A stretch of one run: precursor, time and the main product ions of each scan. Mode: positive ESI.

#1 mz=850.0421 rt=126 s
#m/z,relative abundance
629.248,32
698.788,6
702.703,19
724.731,23
744.061,29
806.282,31
808.007,100
809.007,55
810.039,22
850.031,25

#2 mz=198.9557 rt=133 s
#m/z,relative abundance
106.993,46
111.010,42
116.983,59
119.091,54
136.932,52
138.964,45
156.958,61
157.964,59
161.968,57
162.049,72
162.947,56
174.974,100
176.974,53
176.981,57

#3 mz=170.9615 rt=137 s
#m/z,relative abundance
88.952,50
100.074,36
116.929,59
120.031,48
134.939,100
135.080,42
136.969,42
152.953,45
164.156,5

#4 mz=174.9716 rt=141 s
#m/z,relative abundance
106.987,17
113.943,15
116.972,17
120.953,17
122.056,23
130.012,18
130.064,17
130.953,19
133.979,17
138.949,100
156.959,19
157.958,18
158.968,28
174.972,44

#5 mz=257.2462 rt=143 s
#m/z,relative abundance
57.040,43
103.071,41
119.051,36
120.955,42
121.084,46
164.927,46
180.954,41
184.954,50
194.938,40
198.924,45
200.944,36
212.916,37
220.924,45
234.940,100

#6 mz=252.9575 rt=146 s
#m/z,relative abundance
117.927,18
134.942,36
161.902,24
180.925,35
198.929,100
199.061,29
199.176,18
199.927,37
200.922,32
208.924,37
216.935,31
234.950,24
235.950,31
236.938,29

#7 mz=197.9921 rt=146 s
#m/z,relative abundance
103.954,56
107.086,47
116.931,95
118.858,51
120.990,39
134.943,80
135.942,48
138.951,79
140.954,62
156.964,74
157.973,48
158.969,52
174.972,100
175.972,49

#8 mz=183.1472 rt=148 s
#m/z,relative abundance
88.954,100
97.969,51
98.963,51
106.962,56
113.967,52
116.982,41
120.953,52
124.973,65
126.969,49
127.943,50
134.978,47
142.985,58
156.960,53
170.962,43

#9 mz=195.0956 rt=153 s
#m/z,relative abundance
107.047,64
115.015,42
116.929,55
120.952,62
122.946,45
133.059,71
138.921,43
138.950,100
142.954,32
154.912,43
156.960,91
159.983,57
166.958,41
176.979,42

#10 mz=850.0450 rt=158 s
#m/z,relative abundance
465.080,18
637.783,20
668.766,33
724.848,34
733.668,37
807.998,100
808.076,25
808.991,66
809.806,19
809.999,9
810.039,13
811.019,30
848.180,20
850.043,30

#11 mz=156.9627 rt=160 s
#m/z,relative abundance
88.952,38
97.952,21
106.961,45
106.993,75
107.077,18
108.079,16
116.926,36
120.950,36
133.978,100
134.943,34
138.931,30
139.948,39
151.968,26
152.951,37

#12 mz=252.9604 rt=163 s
#m/z,relative abundance
95.085,38
135.117,37
152.017,35
183.952,34
191.935,34
196.899,33
198.929,58
199.925,38
200.925,35
216.938,59
218.941,36
230.939,42
234.950,100
235.947,43

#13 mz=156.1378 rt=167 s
#m/z,relative abundance
107.959,52
116.927,44
116.974,45
133.976,49
152.958,100

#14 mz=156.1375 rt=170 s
#m/z,relative abundance
94.967,50
97.955,84
106.958,53
115.965,48
118.965,51
129.121,19
133.978,100
134.941,68
135.939,27
138.949,40
142.984,52

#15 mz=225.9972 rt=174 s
#m/z,relative abundance
104.957,45
110.938,35
116.976,47
118.919,34
138.964,100
140.969,56
141.014,36
156.967,34
166.963,70
170.878,35
174.979,63
184.972,59
191.940,54
206.904,39

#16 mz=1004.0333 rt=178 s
#m/z,relative abundance
107.963,24
706.712,17
728.582,28
759.662,31
769.690,25
782.759,25
810.503,35
836.540,22
870.049,31
922.018,17
943.991,100
944.986,43
946.031,20
949.236,30

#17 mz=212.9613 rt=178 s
#m/z,relative abundance
88.954,43
96.946,38
107.088,30
115.954,34
120.957,37
122.977,32
124.974,39
133.981,100
138.961,32
157.978,39
168.972,75
174.988,39
183.911,29
192.998,45

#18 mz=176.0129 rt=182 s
#m/z,relative abundance
98.976,34
99.004,37
106.994,77
107.010,38
110.012,45
114.092,40
114.985,37
116.976,44
138.930,37
138.950,75
139.962,47
156.962,100
158.970,35
168.998,46

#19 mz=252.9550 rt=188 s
#m/z,relative abundance
112.920,26
116.969,26
135.027,21
156.974,24
158.923,25
198.925,24
200.924,20
208.924,26
216.927,58
218.927,26
234.954,100
235.945,29
236.902,20
249.937,21

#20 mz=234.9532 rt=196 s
#m/z,relative abundance
104.078,40
105.071,45
115.958,53
136.916,43
150.961,54
156.969,48
161.070,52
166.950,46
169.972,40
198.933,42
205.903,62
212.965,51
216.935,46
234.952,100

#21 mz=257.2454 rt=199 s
#m/z,relative abundance
100.994,42
107.051,44
115.928,51
157.012,63
159.946,47
161.010,47
168.916,39
183.910,44
198.926,46
201.947,47
212.977,36
216.940,38
234.937,100
236.941,56

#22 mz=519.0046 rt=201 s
#m/z,relative abundance
135.048,64
150.971,72
168.978,68
277.016,81
356.863,79
368.854,83
401.266,81
439.184,96
456.906,75
461.794,72
462.813,100
463.815,72
465.793,100
485.201,70

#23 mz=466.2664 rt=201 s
#m/z,relative abundance
98.060,35
116.069,27
126.053,43
129.103,72
155.078,33
213.122,100
310.166,32
310.189,53
324.217,32
406.835,42
412.846,53
426.160,28
428.929,41
430.798,41

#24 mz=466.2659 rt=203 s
#m/z,relative abundance
128.972,38
167.115,40
177.101,44
213.122,71
213.145,49
214.126,38
230.984,43
267.262,38
294.817,37
310.160,43
310.185,100
320.832,41
340.915,43
349.167,44

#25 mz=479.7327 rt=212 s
#m/z,relative abundance
112.092,23
124.076,30
127.086,34
155.082,83
213.122,100
214.124,40
293.118,32
383.066,23
394.860,27
407.197,30
414.814,27
420.872,26
442.715,27
450.195,31

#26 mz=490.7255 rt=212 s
#m/z,relative abundance
127.087,100
155.081,95
213.115,96
349.056,49
365.152,52
396.687,47
400.868,57
411.857,56
441.753,44
442.200,55
444.862,51
473.189,49
483.191,52
490.731,60

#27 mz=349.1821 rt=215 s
#m/z,relative abundance
120.079,13
124.010,16
144.075,23
180.107,21
190.996,18
217.879,14
221.031,22
226.949,14
233.907,20
264.067,16
264.944,20
290.072,18
346.172,16
349.181,100

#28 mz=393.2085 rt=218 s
#m/z,relative abundance
75.938,18
139.887,16
151.030,18
185.093,23
201.950,18
228.860,17
245.975,16
309.043,17
313.922,26
322.900,19
334.892,27
342.888,17
365.414,18
393.211,100

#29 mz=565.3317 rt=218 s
#m/z,relative abundance
127.056,35
143.116,36
144.094,31
225.127,31
260.161,37
312.186,100
312.214,38
345.140,31
378.843,38
409.221,52
409.251,45
435.998,32
460.209,32
475.724,36

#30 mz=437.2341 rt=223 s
#m/z,relative abundance
151.110,14
165.068,19
187.080,14
216.963,18
269.322,19
295.198,15
298.069,13
311.378,16
311.947,14
325.056,14
374.101,14
417.217,14
434.192,13
437.236,100

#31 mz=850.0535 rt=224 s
#m/z,relative abundance
133.082,22
168.104,33
393.099,25
402.846,27
488.146,25
512.811,17
681.840,25
695.698,21
701.647,23
724.698,17
738.192,20
760.041,15
807.994,100
809.000,33

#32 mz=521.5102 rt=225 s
#m/z,relative abundance
81.923,60
133.089,51
177.111,44
233.152,49
297.035,45
312.964,45
424.485,68
424.866,59
442.486,96
451.206,73
451.487,100
475.130,46
499.497,53
507.491,57

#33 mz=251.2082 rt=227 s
#m/z,relative abundance
79.980,39
123.078,34
130.007,38
148.019,33
158.091,35
171.038,34
175.033,44
195.058,37
200.950,33
205.949,48
216.916,35
216.944,36
232.924,33
234.949,100

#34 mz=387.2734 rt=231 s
#m/z,relative abundance
141.092,39
153.959,37
178.117,48
199.064,43
205.130,100
254.876,49
275.937,63
281.082,58
292.974,42
311.887,37
323.655,49
336.918,43
336.987,44
338.809,38

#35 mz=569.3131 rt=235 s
#m/z,relative abundance
115.081,6
164.917,8
250.163,5
338.872,6
369.125,6
408.064,6
459.283,6
475.148,5
481.092,6
484.214,7
530.819,6
557.654,6
565.791,5
569.313,100

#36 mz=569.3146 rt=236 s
#m/z,relative abundance
141.109,13
152.039,9
178.114,8
233.155,10
261.172,10
362.915,10
374.328,11
409.275,13
426.205,10
463.952,9
474.332,9
534.553,11
542.998,9
569.312,100

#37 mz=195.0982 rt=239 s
#m/z,relative abundance
102.972,43
106.981,41
107.006,29
120.950,14
123.048,29
134.948,38
138.951,100
151.098,35
156.967,34
166.870,29
174.979,36
180.919,26
181.890,34
192.879,23

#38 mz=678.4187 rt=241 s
#m/z,relative abundance
195.122,17
351.202,22
409.223,18
409.251,21
425.283,37
426.049,14
432.970,13
448.277,13
522.324,100
522.932,13
523.328,52
524.327,14
539.184,13
600.965,13

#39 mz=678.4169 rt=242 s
#m/z,relative abundance
191.786,26
225.049,23
231.171,26
254.114,24
328.211,22
391.227,25
425.267,40
426.284,24
508.368,31
522.335,100
523.327,23
528.886,21
534.798,26
572.276,33

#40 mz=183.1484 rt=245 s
#m/z,relative abundance
94.990,43
97.955,53
98.965,40
101.949,39
107.959,57
110.938,41
115.968,66
116.939,41
118.975,46
120.959,41
133.980,100
136.943,60
138.963,57
158.908,46

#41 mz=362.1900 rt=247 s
#m/z,relative abundance
128.954,29
153.121,33
156.139,46
183.145,93
205.131,55
261.080,29
275.822,27
279.227,27
281.797,29
289.151,27
298.371,35
322.210,30
340.089,27
362.185,100

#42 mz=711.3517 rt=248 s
#m/z,relative abundance
315.211,16
321.121,46
338.149,100
339.154,31
395.225,15
484.189,22
501.220,65
501.263,22
502.221,28
529.212,70
530.210,57
531.232,23
531.310,16
584.154,16

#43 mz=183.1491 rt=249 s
#m/z,relative abundance
89.950,67
91.061,46
97.969,54
97.991,60
98.961,93
106.964,61
115.962,79
120.953,100
124.059,53
133.068,55
142.069,56
151.005,53
156.977,45
158.056,48

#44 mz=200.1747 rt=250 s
#m/z,relative abundance
50.934,47
101.945,41
116.978,54
122.953,49
134.938,34
138.949,100
139.947,35
140.959,37
156.960,58
163.975,44
176.983,38
178.000,38
178.987,33
189.051,34

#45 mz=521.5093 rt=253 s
#m/z,relative abundance
155.080,61
244.912,60
331.138,53
404.498,58
416.129,54
425.092,55
425.466,64
451.489,93
456.676,53
473.007,61
480.469,58
498.495,95
507.489,53
507.502,100

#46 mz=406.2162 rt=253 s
#m/z,relative abundance
102.065,15
117.047,14
133.084,16
175.096,18
185.112,15
207.007,14
297.111,18
318.381,18
330.823,18
345.210,15
369.385,15
383.269,17
397.178,15
406.217,100

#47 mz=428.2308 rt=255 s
#m/z,relative abundance
107.965,18
117.131,22
133.082,32
221.143,22
257.194,18
274.920,21
341.228,19
341.872,26
347.288,21
366.926,18
371.853,17
424.744,19
426.209,22
428.229,100

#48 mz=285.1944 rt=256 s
#m/z,relative abundance
148.000,29
183.102,30
184.112,63
185.118,100
193.900,34
201.939,33
210.882,25
212.137,28
226.164,25
240.174,66
241.175,31
254.898,25
269.208,30
285.195,93

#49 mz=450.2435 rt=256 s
#m/z,relative abundance
122.067,18
131.069,22
132.085,17
144.077,17
166.089,21
173.046,17
221.134,16
274.877,16
311.863,19
340.379,21
353.921,20
382.856,20
442.832,18
450.242,100

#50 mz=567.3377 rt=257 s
#m/z,relative abundance
99.048,20
116.076,16
209.120,18
254.139,20
370.174,20
370.672,23
379.367,17
384.942,18
399.904,16
403.810,14
416.843,15
477.172,16
565.317,16
567.335,100

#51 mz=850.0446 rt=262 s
#m/z,relative abundance
322.203,32
463.241,29
587.850,42
606.874,31
618.733,31
652.286,31
657.700,47
679.411,37
733.334,33
746.479,36
808.000,100
831.403,35
842.232,31
842.388,37

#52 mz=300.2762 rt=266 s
#m/z,relative abundance
76.876,45
139.074,51
140.144,100
154.192,52
159.081,44
171.030,52
171.127,48
179.994,48
184.106,55
211.111,63
236.888,47
263.721,50
276.788,58
297.087,49

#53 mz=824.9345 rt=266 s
#m/z,relative abundance
321.246,48
494.720,48
522.328,100
523.331,33
544.302,34
550.963,47
631.301,38
652.784,38
684.712,43
707.745,30
707.803,33
713.719,46
714.458,37
745.038,45

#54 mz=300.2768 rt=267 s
#m/z,relative abundance
132.105,20
140.143,100
177.013,23
209.145,18
210.152,21
213.154,20
235.161,35
236.183,22
239.957,19
244.140,19
263.723,39
266.046,18
275.078,18
280.919,19

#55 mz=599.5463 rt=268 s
#m/z,relative abundance
140.139,13
141.144,18
179.114,14
186.006,16
300.279,15
446.420,17
461.402,14
474.827,13
487.416,21
489.515,18
491.917,17
513.388,13
520.311,14
599.547,100

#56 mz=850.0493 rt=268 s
#m/z,relative abundance
101.042,34
202.128,33
300.261,43
434.105,32
556.864,29
575.308,43
582.764,32
607.055,34
734.967,32
738.868,30
743.810,31
807.998,100
831.430,53
850.056,31

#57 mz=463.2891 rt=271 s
#m/z,relative abundance
109.098,26
159.117,38
199.145,43
201.184,30
213.163,36
227.141,32
229.155,26
245.192,25
296.994,25
306.198,29
319.245,56
337.258,100
412.280,60
461.319,30

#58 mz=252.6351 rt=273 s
#m/z,relative abundance
136.074,34
137.060,39
140.144,39
147.069,40
193.084,34
193.942,36
194.064,34
195.093,56
198.938,34
201.811,51
216.929,36
232.937,39
234.949,100
236.948,37

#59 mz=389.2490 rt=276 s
#m/z,relative abundance
99.048,14
159.111,12
195.138,12
205.127,13
208.053,14
209.094,14
215.097,13
234.949,11
271.895,13
273.026,12
353.880,14
373.201,12
387.232,26
389.249,100

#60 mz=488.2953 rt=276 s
#m/z,relative abundance
175.075,9
185.090,9
352.922,9
362.055,10
372.997,9
378.979,8
395.264,8
410.839,8
413.271,9
418.385,8
452.932,9
464.861,8
470.281,18
488.297,100

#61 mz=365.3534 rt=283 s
#m/z,relative abundance
103.045,47
111.110,41
133.068,44
140.142,100
226.173,45
272.240,54
299.097,51
299.879,36
309.288,39
318.843,37
328.236,41
341.217,38
348.249,39
358.786,38

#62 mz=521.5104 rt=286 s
#m/z,relative abundance
176.225,62
279.097,55
305.189,58
369.125,54
377.980,52
395.098,53
395.486,54
407.947,49
424.483,63
442.486,53
451.487,100
489.488,52
506.140,49
510.011,54

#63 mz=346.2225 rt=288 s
#m/z,relative abundance
102.052,39
116.071,42
158.117,56
158.970,46
159.120,68
174.074,76
201.944,44
208.165,42
210.131,48
230.136,100
231.142,38
240.228,40
267.913,39
303.890,40

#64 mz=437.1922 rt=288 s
#m/z,relative abundance
109.066,32
132.988,24
135.064,27
165.127,27
183.065,27
199.025,30
205.136,26
269.118,26
301.884,26
303.110,26
309.134,25
312.837,27
380.876,25
437.191,100

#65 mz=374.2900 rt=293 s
#m/z,relative abundance
95.087,34
101.058,34
109.099,36
111.079,35
125.099,37
135.115,37
139.111,39
144.103,78
177.167,100
269.325,39
296.195,37
297.203,54
298.223,35
332.218,36

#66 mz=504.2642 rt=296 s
#m/z,relative abundance
118.065,23
135.077,21
149.099,29
171.101,23
215.088,21
224.915,21
227.060,21
268.183,22
298.027,22
318.015,26
405.808,29
442.760,24
502.467,22
504.263,100

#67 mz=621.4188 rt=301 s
#m/z,relative abundance
104.112,40
117.090,33
122.054,44
133.079,36
157.099,34
322.256,40
388.849,36
408.313,36
446.967,43
476.476,32
504.279,34
511.739,35
532.724,34
621.414,100

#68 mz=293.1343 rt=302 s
#m/z,relative abundance
123.039,84
128.042,86
161.088,94
197.095,96
209.149,90
233.073,94
235.120,90
244.131,90
253.134,90
269.904,86
272.861,98
275.974,92
290.954,88
291.066,100

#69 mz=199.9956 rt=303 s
#m/z,relative abundance
119.045,34
120.953,100
121.953,28
134.944,30
138.961,29
155.065,27
156.965,26
158.969,28
159.951,26
161.050,30
174.875,30
174.941,32
174.971,29
176.981,43

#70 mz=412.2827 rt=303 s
#m/z,relative abundance
119.084,100
148.073,53
159.114,73
217.083,48
223.145,55
228.096,46
241.096,47
260.980,48
280.909,53
282.131,53
337.245,74
337.876,49
338.249,49
341.235,49

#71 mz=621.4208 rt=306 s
#m/z,relative abundance
299.042,44
396.306,42
400.923,37
510.277,35
513.267,50
554.969,37
558.331,44
561.326,34
563.232,39
573.238,43
583.779,41
619.287,41
619.421,44
621.421,100

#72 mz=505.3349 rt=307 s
#m/z,relative abundance
121.031,3
195.138,3
279.110,5
294.769,4
319.241,3
347.180,5
367.239,4
388.771,3
395.277,3
442.129,3
456.038,4
489.088,4
489.321,3
505.334,100

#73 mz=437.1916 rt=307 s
#m/z,relative abundance
117.056,20
161.088,19
161.207,24
174.126,27
202.049,21
210.132,19
234.178,24
243.171,20
266.852,19
273.055,25
301.166,20
317.171,26
344.242,20
437.194,100

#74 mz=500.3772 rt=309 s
#m/z,relative abundance
117.089,100
143.057,39
154.093,34
158.081,36
167.143,40
221.054,35
252.128,42
278.047,35
294.991,36
311.188,35
323.014,34
350.034,39
447.838,35
488.308,44

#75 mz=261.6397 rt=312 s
#m/z,relative abundance
107.086,100
119.088,37
121.103,44
142.073,48
143.083,39
157.024,46
160.145,44
194.103,36
204.046,38
208.108,38
213.117,46
216.047,47
246.113,39
253.137,38

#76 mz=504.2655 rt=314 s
#m/z,relative abundance
125.094,64
237.108,69
250.177,61
251.191,66
277.139,66
286.043,69
321.186,71
336.411,67
340.883,79
345.817,64
353.903,93
366.351,61
450.843,66
504.259,100

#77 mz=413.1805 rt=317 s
#m/z,relative abundance
96.081,15
119.083,100
120.079,13
135.076,14
149.130,14
182.051,13
262.251,45
262.304,15
287.083,14
322.994,29
366.037,19
384.050,20
384.095,13
392.823,13

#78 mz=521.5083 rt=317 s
#m/z,relative abundance
121.060,63
144.080,62
155.105,53
173.077,49
188.097,56
294.164,54
329.030,52
339.983,52
395.481,50
480.475,52
498.494,82
506.221,54
508.001,56
519.306,100

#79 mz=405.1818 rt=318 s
#m/z,relative abundance
108.023,19
123.048,26
126.030,18
133.082,20
134.941,19
268.095,18
285.111,20
301.912,22
327.182,32
332.033,23
333.365,20
350.037,100
368.060,33
403.199,19

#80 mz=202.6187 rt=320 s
#m/z,relative abundance
116.018,34
116.948,34
125.961,33
134.943,100
137.132,32
139.008,53
139.062,32
142.966,42
143.936,40
145.097,33
159.946,45
159.981,38
163.110,32
183.069,84

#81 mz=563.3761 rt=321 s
#m/z,relative abundance
82.097,12
205.975,8
209.042,9
234.897,9
250.169,11
379.173,9
399.025,9
405.123,9
440.273,9
487.364,9
544.191,9
561.355,20
561.401,10
563.377,100

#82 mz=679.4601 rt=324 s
#m/z,relative abundance
141.097,39
216.916,33
283.027,32
318.068,32
341.011,31
387.003,30
431.298,30
437.186,55
438.195,35
453.170,52
462.791,30
494.844,37
617.218,30
679.462,100

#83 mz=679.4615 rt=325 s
#m/z,relative abundance
110.062,40
165.101,53
175.133,45
183.121,37
322.903,51
436.855,37
437.192,72
454.157,42
477.137,39
501.138,47
546.505,52
548.899,47
583.091,37
679.458,100

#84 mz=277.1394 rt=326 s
#m/z,relative abundance
94.040,45
120.909,47
142.075,54
144.077,59
147.076,56
150.961,61
158.971,47
166.051,42
171.072,63
191.139,52
201.043,43
216.938,54
234.946,100
243.106,46

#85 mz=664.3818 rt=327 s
#m/z,relative abundance
155.070,11
258.280,13
259.228,11
269.329,11
323.003,11
437.190,100
438.197,21
438.916,13
439.203,10
445.789,13
464.184,13
499.344,11
584.173,12
598.280,11

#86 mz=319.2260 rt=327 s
#m/z,relative abundance
105.069,29
133.100,30
147.079,36
149.094,33
172.089,30
181.943,31
191.053,29
198.856,30
206.135,32
209.147,100
218.911,39
223.086,32
240.068,32
281.135,35

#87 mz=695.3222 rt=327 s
#m/z,relative abundance
105.108,35
169.102,31
250.150,33
299.117,34
336.206,34
396.885,35
437.187,44
438.184,32
461.802,37
465.072,31
483.702,33
539.655,32
594.838,34
695.319,100

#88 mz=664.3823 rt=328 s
#m/z,relative abundance
125.060,19
267.119,21
339.905,20
352.047,21
377.222,20
393.119,19
435.200,24
436.168,20
437.190,100
438.190,85
507.816,23
511.694,28
546.943,27
548.787,20

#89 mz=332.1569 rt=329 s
#m/z,relative abundance
98.974,84
108.081,96
119.084,98
163.077,84
178.098,89
189.217,89
204.182,93
206.143,93
217.095,88
226.119,82
234.086,95
273.042,93
280.990,96
330.182,100

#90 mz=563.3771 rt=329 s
#m/z,relative abundance
184.078,51
221.069,35
232.065,32
283.019,76
302.040,31
319.145,30
351.969,37
360.247,42
399.203,32
423.202,45
517.228,39
541.061,30
561.364,55
563.371,100

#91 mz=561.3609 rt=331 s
#m/z,relative abundance
137.025,35
197.131,31
283.021,100
323.139,34
350.026,33
356.141,31
379.851,31
386.243,32
419.207,32
423.235,33
453.360,37
515.270,33
540.182,37
561.364,89

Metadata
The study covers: Acropora, Porites
Mass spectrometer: maXis
Transect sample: C
Extract: 70% methanol
Method: maXis qTOF positive mode
Material: coral or algae tissue disc
Setting: Millennium island
Data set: Southern Line Islands Coral Interactions metabolome
